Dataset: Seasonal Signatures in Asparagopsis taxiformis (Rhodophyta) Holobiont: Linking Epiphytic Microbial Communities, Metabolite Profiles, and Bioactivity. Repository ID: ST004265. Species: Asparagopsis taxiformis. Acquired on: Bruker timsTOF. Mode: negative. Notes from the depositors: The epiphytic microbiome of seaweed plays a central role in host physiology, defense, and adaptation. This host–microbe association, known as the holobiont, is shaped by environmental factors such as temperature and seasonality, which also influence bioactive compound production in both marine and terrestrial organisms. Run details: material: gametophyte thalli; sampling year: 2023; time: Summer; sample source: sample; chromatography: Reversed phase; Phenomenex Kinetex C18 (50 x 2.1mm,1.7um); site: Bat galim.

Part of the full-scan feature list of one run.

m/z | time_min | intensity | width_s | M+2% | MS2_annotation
719.4875 | 10.06 | 2.4e4 | 7 | - |
589.4525 | 10.06 | 3.9e3 | 7 | - |
309.2807 | 10.09 | 6.3e3 | 7 | - |
405.2867 | 10.12 | 5.5e3 | 49 | - |
479.3751 | 10.12 | 3.5e3 | 12 | - |
451.2938 | 10.15 | 9.8e3 | 116 | - |
441.2635 | 10.15 | 3.8e3 | 45 | - |
745.5034 | 10.18 | 8.5e3 | 12 | - |
949.6113 | 10.18 | 6.6e3 | 14 | 27 |
935.5947 | 10.18 | 6.0e3 | 12 | - |
807.5311 | 10.18 | 2.8e3 | 18 | - |
216.8334 | 10.21 | 8.4e3 | 74 | - |
381.3744 | 10.21 | 8.1e3 | 21 | - |
707.4878 | 10.24 | 7.4e3 | 11 | - |
842.4784 | 10.24 | 6.4e3 | 41 | - |
456.8721 | 10.26 | 7.6e3 | 11 | - |
720.2955 | 10.26 | 6.9e3 | 9 | - |
672.2941 | 10.26 | 6.8e3 | 11 | - |
328.2868 | 10.26 | 3.3e3 | 9 | - |
491.1826 | 10.29 | 8.5e3 | 15 | - |
453.3958 | 10.29 | 3.0e3 | 11 | - |
311.2964 | 10.32 | 6.7e3 | 11 | - |
389.3099 | 10.35 | 1.3e5 | 67 | - |
840.4782 | 10.35 | 1.6e4 | 40 | - |
864.5227 | 10.35 | 1.4e4 | 45 | 16 |
805.5051 | 10.35 | 7.0e3 | 47 | - |
843.4809 | 10.35 | 2.8e3 | 47 | - |
375.2942 | 10.39 | 8.5e4 | 75 | 7 |
821.5463 | 10.39 | 2.9e4 | 7 | - |
459.3276 | 10.39 | 1.3e4 | 9 | - |
897.4955 | 10.39 | 3.5e3 | 7 | - |
889.4654 | 10.39 | 2.6e3 | 31 | - |
733.5068 | 10.42 | 5.4e3 | 13 | - |
853.4884 | 10.42 | 4.6e3 | 11 | - |
847.5621 | 10.42 | 4.1e3 | 7 | - |
182.9890 | 10.42 | 3.9e3 | 127 | - |
450.8717 | 10.42 | 3.7e3 | 13 | - |
367.3588 | 10.45 | 1.6e5 | 15 | 4 |
850.5068 | 10.45 | 2.0e4 | 43 | 15 |
804.5014 | 10.45 | 1.4e4 | 43 | - |
607.4225 | 10.45 | 5.7e3 | 7 | - |
697.6537 | 10.45 | 5.3e3 | 15 | - |
365.3436 | 10.45 | 4.6e3 | 20 | - |
214.8354 | 10.48 | 4.7e3 | 70 | - |
365.2655 | 10.48 | 2.8e3 | 45 | - |
686.3096 | 10.51 | 1.1e5 | 15 | 6 |
329.2889 | 10.51 | 9.2e4 | 49 | - |
700.3252 | 10.51 | 4.0e4 | 15 | 7 |
676.2783 | 10.51 | 7.4e3 | 15 | 37 |
297.2808 | 10.51 | 6.5e3 | 13 | - |
809.5427 | 10.51 | 6.5e3 | 19 | - |
796.5278 | 10.51 | 4.0e3 | 20 | - |
391.0216 | 10.51 | 3.1e3 | 11 | - |
931.4589 | 10.51 | 2.8e3 | 9 | - |
476.2768 | 10.51 | 2.7e3 | 13 | - |
885.5740 | 10.54 | 1.4e4 | 9 | 18 |
871.5581 | 10.54 | 1.4e4 | 9 | 26 |
393.3745 | 10.54 | 1.3e4 | 16 | - |
861.5290 | 10.54 | 4.7e3 | 9 | - |
640.3039 | 10.54 | 3.5e3 | 18 | - |
422.8411 | 10.57 | 4.9e3 | 7 | - |
833.6785 | 10.57 | 3.0e3 | 83 | - |
331.2878 | 10.60 | 5.2e3 | 58 | - |
564.4645 | 10.60 | 5.1e3 | 9 | - |
745.5112 | 10.63 | 1.4e4 | 11 | - |
668.3190 | 10.63 | 1.3e4 | 11 | - |
759.5256 | 10.63 | 1.2e4 | 14 | 19 |
522.3937 | 10.63 | 1.0e4 | 95 | - |
975.6263 | 10.63 | 5.7e3 | 12 | - |
682.3347 | 10.63 | 5.1e3 | 18 | - |
218.8313 | 10.63 | 4.9e3 | 72 | - |
735.4829 | 10.63 | 3.6e3 | 11 | - |
961.6108 | 10.66 | 5.4e3 | 12 | - |
720.2956 | 10.66 | 5.2e3 | 14 | - |
570.5107 | 10.66 | 5.0e3 | 14 | - |
435.8482 | 10.66 | 2.8e3 | 7 | - |
606.4873 | 10.66 | 2.6e3 | 16 | - |
761.5794 | 10.69 | 5.6e3 | 74 | - |
549.3842 | 10.69 | 4.2e3 | 76 | - |
861.5765 | 10.69 | 2.8e3 | 11 | - |
112.9858 | 10.72 | 2.4e4 | 74 | - |
450.2970 | 10.72 | 1.8e4 | 112 | - |
459.3275 | 10.72 | 6.0e3 | 11 | - |
409.3114 | 10.72 | 4.3e3 | 9 | - |
614.3590 | 10.72 | 3.1e3 | 47 | - |
734.3102 | 10.72 | 2.7e3 | 13 | - |
519.3914 | 10.75 | 3.1e5 | 98 | 13 |
769.5478 | 10.75 | 4.8e4 | 15 | - |
785.6704 | 10.75 | 2.6e4 | 62 | - |
326.2710 | 10.75 | 1.6e4 | 9 | - |
580.3606 | 10.75 | 1.3e4 | 78 | 15 |
663.4887 | 10.75 | 6.7e3 | 91 | - |
832.3246 | 10.75 | 5.8e3 | 27 | - |
736.2898 | 10.75 | 4.4e3 | 16 | - |
282.2808 | 10.75 | 3.9e3 | 11 | - |
595.4570 | 10.75 | 3.3e3 | 13 | - |
344.2812 | 10.75 | 3.1e3 | 14 | - |
829.6045 | 10.75 | 3.0e3 | 29 | - |
473.3858 | 10.78 | 2.0e5 | 69 | 11 |
126.9052 | 10.78 | 1.7e5 | 116 | - |
687.5793 | 10.78 | 1.2e5 | 72 | 23 |
617.4831 | 10.78 | 8.0e4 | 85 | 22 |
721.5031 | 10.78 | 3.2e4 | 9 | 14 | PG 32:0, C38H75O10P [M-H]-
654.3031 | 10.78 | 2.4e4 | 9 | - |
831.6760 | 10.78 | 1.0e4 | 69 | - |
306.2001 | 10.78 | 9.6e3 | 75 | - |
594.3776 | 10.78 | 7.9e3 | 59 | - |
547.4229 | 10.78 | 6.7e3 | 93 | - |
715.6101 | 10.78 | 6.1e3 | 70 | - |
161.1007 | 10.78 | 5.0e3 | 58 | - |
417.3413 | 10.78 | 4.4e3 | 70 | - |
562.4847 | 10.78 | 4.1e3 | 9 | - |
423.4214 | 10.78 | 3.9e3 | 40 | - |
729.6268 | 10.78 | 3.3e3 | 53 | - |
463.8803 | 10.78 | 3.2e3 | 16 | - |
479.3058 | 10.78 | 2.7e3 | 56 | - |
154.9477 | 10.78 | 2.6e3 | 35 | - |
533.4071 | 10.81 | 1.2e5 | 60 | - |
747.5187 | 10.81 | 7.8e4 | 9 | 12 |
702.5975 | 10.81 | 3.4e4 | 51 | - |
172.8434 | 10.81 | 5.5e3 | 82 | - |
395.3899 | 10.81 | 5.3e3 | 22 | - |
240.0793 | 10.81 | 5.1e3 | 79 | - |
762.5816 | 10.81 | 4.1e3 | 72 | - |
403.3255 | 10.81 | 3.5e3 | 94 | - |
909.3910 | 10.81 | 3.4e3 | 11 | 49 |
141.0172 | 10.81 | 2.7e3 | 55 | - |
299.0452 | 10.81 | 2.6e3 | 94 | - |
773.5344 | 10.84 | 6.5e4 | 9 | - | PG 36:2, C42H79O10P [M-H]-
771.5273 | 10.84 | 1.6e4 | 17 | - |
935.4071 | 10.84 | 6.6e3 | 9 | - |
761.4984 | 10.84 | 5.1e3 | 13 | 47 |
536.4090 | 10.84 | 4.4e3 | 59 | - |
759.6188 | 10.84 | 3.3e3 | 60 | - |
931.4213 | 10.84 | 2.6e3 | 13 | 71 |
785.5425 | 10.87 | 1.2e4 | 17 | 25 |
787.6730 | 10.87 | 7.6e3 | 66 | - |
818.3088 | 10.87 | 6.8e3 | 27 | - |
802.5250 | 10.87 | 6.0e3 | 6 | - |
253.0936 | 10.87 | 3.3e3 | 61 | - |
357.3199 | 10.87 | 3.2e3 | 47 | - |
607.4581 | 10.87 | 2.6e3 | 19 | - |
725.5213 | 10.87 | 2.6e3 | 13 | - |
501.4171 | 10.87 | 2.5e3 | 63 | - |
336.3278 | 10.91 | 1.4e5 | 8 | - |
621.4382 | 10.91 | 1.0e5 | 8 | 9 |
635.4536 | 10.91 | 7.1e4 | 8 | 9 |
611.4089 | 10.91 | 2.6e4 | 8 | 35 |
641.5738 | 10.91 | 2.4e4 | 47 | 20 |
396.3490 | 10.91 | 1.3e4 | 8 | - |
575.4322 | 10.91 | 8.4e3 | 8 | - |
172.9582 | 10.91 | 4.0e3 | 22 | - |
701.5444 | 10.91 | 3.6e3 | 48 | - |
232.9252 | 10.91 | 3.4e3 | 8 | - |
467.2331 | 10.91 | 2.9e3 | 50 | - |
614.5369 | 10.91 | 2.7e3 | 13 | - |
702.5457 | 10.91 | 2.6e3 | 51 | - |
484.3063 | 10.94 | 1.5e4 | 8 | - |
443.2430 | 10.94 | 1.2e4 | 76 | 39 |
380.7147 | 10.94 | 7.7e3 | 44 | - |
655.3064 | 10.94 | 7.3e3 | 8 | - |
821.6467 | 10.94 | 6.0e3 | 34 | 59 |
696.6162 | 10.94 | 4.6e3 | 17 | - |
569.3299 | 10.94 | 4.2e3 | 32 | 55 |
979.4661 | 10.94 | 3.9e3 | 28 | - |
732.5927 | 10.94 | 3.3e3 | 17 | - |
993.4811 | 10.94 | 2.6e3 | 29 | - |
742.6210 | 10.94 | 2.6e3 | 19 | - |
515.2823 | 10.94 | 2.6e3 | 62 | - |
509.3626 | 10.97 | 1.3e5 | 49 | 41 |
701.5949 | 10.97 | 6.2e4 | 50 | - |
677.5505 | 10.97 | 5.4e4 | 34 | 49 |
239.0782 | 10.97 | 2.9e4 | 84 | - |
587.3402 | 10.97 | 2.5e4 | 61 | 49 |
653.4599 | 10.97 | 1.7e4 | 37 | 54 |
703.5967 | 10.97 | 1.4e4 | 51 | - |
552.4645 | 10.97 | 7.8e3 | 9 | - |
116.9287 | 10.97 | 7.7e3 | 72 | - |
611.3304 | 10.97 | 7.0e3 | 62 | 29 |
170.8453 | 10.97 | 3.0e3 | 86 | - |
174.8413 | 10.97 | 2.9e3 | 67 | - |
537.3934 | 10.97 | 2.9e3 | 53 | - |
737.4721 | 10.97 | 2.9e3 | 45 | - |
555.3101 | 10.97 | 2.8e3 | 58 | - |
553.3123 | 10.97 | 2.7e3 | 68 | - |
694.2713 | 11.00 | 9.4e4 | 16 | 33 |
533.3529 | 11.00 | 4.5e4 | 56 | 17 |
593.3748 | 11.00 | 1.9e4 | 54 | - |
598.2760 | 11.00 | 9.3e3 | 19 | - |
899.4759 | 11.00 | 8.2e3 | 11 | - |
677.4501 | 11.00 | 7.3e3 | 49 | 33 |
945.4809 | 11.00 | 5.2e3 | 11 | - |
509.2622 | 11.00 | 4.4e3 | 126 | - |
705.5806 | 11.00 | 4.3e3 | 42 | 41 |
621.4763 | 11.00 | 4.1e3 | 19 | - |
241.0751 | 11.00 | 3.5e3 | 77 | - |
419.1521 | 11.00 | 3.2e3 | 100 | - |
638.2887 | 11.00 | 3.0e3 | 19 | - |
935.4504 | 11.00 | 3.0e3 | 9 | - |
485.2719 | 11.00 | 2.7e3 | 67 | - |
